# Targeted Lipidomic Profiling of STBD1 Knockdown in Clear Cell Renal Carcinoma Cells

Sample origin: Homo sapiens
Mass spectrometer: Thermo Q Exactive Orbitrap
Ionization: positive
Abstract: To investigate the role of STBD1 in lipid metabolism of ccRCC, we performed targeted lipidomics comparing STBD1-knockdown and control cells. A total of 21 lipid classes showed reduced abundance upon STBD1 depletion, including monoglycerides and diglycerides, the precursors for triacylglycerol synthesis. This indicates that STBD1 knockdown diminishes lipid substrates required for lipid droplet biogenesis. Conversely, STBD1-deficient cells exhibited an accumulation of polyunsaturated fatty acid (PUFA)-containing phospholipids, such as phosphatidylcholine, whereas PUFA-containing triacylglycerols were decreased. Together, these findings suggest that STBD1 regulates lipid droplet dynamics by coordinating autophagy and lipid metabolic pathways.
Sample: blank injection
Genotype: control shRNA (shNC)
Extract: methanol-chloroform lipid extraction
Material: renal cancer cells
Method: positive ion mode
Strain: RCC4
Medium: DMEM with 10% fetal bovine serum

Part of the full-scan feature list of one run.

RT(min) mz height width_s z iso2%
12.14 826.6331 2.6e4 13 - -
12.14 742.6844 1.7e4 9 - -
12.17 605.5129 6.6e4 7 - -
12.17 563.6251 2.4e4 5 - -
12.17 777.8121 1.9e4 56 - -
12.20 669.5444 2.0e5 7 1 -
12.20 685.5186 5.2e4 7 - -
12.20 664.5885 4.4e4 7 - -
12.20 827.7031 3.1e4 25 1 -
12.20 894.6956 2.1e4 20 - -
12.23 631.5287 8.4e4 10 1 -
12.23 647.5022 2.0e4 7 - -
12.25 649.6986 4.3e4 7 - -
12.28 801.6867 9.2e4 15 1 -
12.28 657.5445 3.3e4 10 - -
12.28 823.6678 2.3e4 12 - -
12.31 668.6560 2.4e5 8 1 -
12.31 596.5985 1.5e5 8 1 -
12.31 644.5962 1.4e5 7 1 -
12.31 622.6143 9.3e4 8 - -
12.31 690.6377 7.5e4 7 - -
12.31 830.6645 2.0e4 17 - -
12.31 876.6858 1.8e4 10 - -
12.34 650.6452 3.2e5 8 1 -
12.34 618.5805 1.6e5 8 1 -
12.34 850.6540 1.4e5 7 1 -
12.34 632.6346 1.1e5 7 - -
12.34 508.5458 1.1e5 7 - -
12.34 677.5481 9.4e4 8 1 -
12.34 1118.7939 9.2e4 7 1 -
12.34 593.5987 6.6e4 8 1 -
12.34 683.6815 6.3e4 7 1 -
12.34 902.6675 4.6e4 8 1 -
12.34 1226.7740 4.6e4 7 - -
12.34 856.6796 3.1e4 16 - -
12.34 694.7191 2.9e4 8 - -
12.34 693.5231 2.0e4 7 - -
12.34 893.6434 1.9e4 7 - -
12.34 297.2061 1.9e4 95 - -
12.36 624.6294 2.1e5 8 1 -
12.36 824.6382 7.6e4 6 - -
12.39 648.6293 1.1e5 10 1 -
12.39 688.6211 6.7e4 6 - -
12.39 701.4103 3.5e4 57 - -
12.39 272.2582 3.3e4 10 - -
12.39 255.1589 2.5e4 68 - -
12.39 399.3472 2.4e4 90 - -
12.39 225.2091 2.2e4 11 - -
12.39 234.1852 2.1e4 145 - -
12.39 355.2480 1.9e4 87 - -
12.39 982.2776 1.8e4 30 - -
12.39 209.1172 1.8e4 17 - -
12.42 873.2677 2.8e5 6 1 64
12.42 831.2445 1.1e5 6 - -
12.42 670.6112 7.3e4 11 1 -
12.42 833.1598 6.0e4 6 - -
12.42 800.6529 5.4e4 20 1 -
12.42 635.6812 4.5e4 6 - -
12.42 265.1799 4.0e4 38 - -
12.42 208.0577 3.8e4 6 - -
12.42 208.5564 3.3e4 6 - -
12.42 243.1228 2.9e4 214 - -
12.42 290.2113 2.5e4 15 - -
12.42 307.1903 2.3e4 38 - -
12.42 220.2059 2.1e4 30 - -
12.42 286.3104 1.7e4 8 - -
12.44 656.5958 3.7e5 8 1 -
12.44 846.6783 2.2e5 8 1 17
12.44 616.6033 1.4e5 6 1 -
12.44 634.6140 1.1e5 6 1 -
12.44 239.1488 5.1e4 176 - -
12.44 399.3083 3.6e4 11 - -
12.44 422.3033 2.3e4 88 - -
12.44 640.6246 2.2e4 13 - -
12.44 312.2533 2.2e4 116 - -
12.44 353.1120 2.0e4 72 - -
12.44 624.8483 1.9e4 70 - -
12.44 585.4774 1.9e4 20 - -
12.44 418.8802 1.8e4 26 - -
12.47 779.5108 1.3e5 8 1 -
12.47 824.6994 5.6e4 6 - -
12.47 695.5610 4.8e4 6 - -
12.47 453.1680 3.6e4 56 - -
12.50 630.5806 8.0e4 7 1 -
12.50 679.5637 5.8e4 5 - -
12.52 798.6829 1.9e5 7 1 16
12.52 852.6906 9.6e4 8 1 17
12.52 780.6720 9.6e4 7 1 -
12.52 830.7098 6.9e4 8 - -
12.52 1000.7677 5.6e4 7 - -
12.52 1022.7495 5.1e4 8 - -
12.52 217.1048 2.8e4 53 - -
12.55 679.5862 2.1e5 7 1 -
12.55 758.6067 1.6e5 13 1 -
12.55 780.5890 5.4e4 12 1 -
12.55 802.5712 3.6e4 10 1 -
12.58 721.5720 4.7e4 13 - -
12.58 682.6124 2.9e4 8 - -
12.58 737.5476 2.0e4 8 - -
12.58 721.5085 1.8e4 10 - -
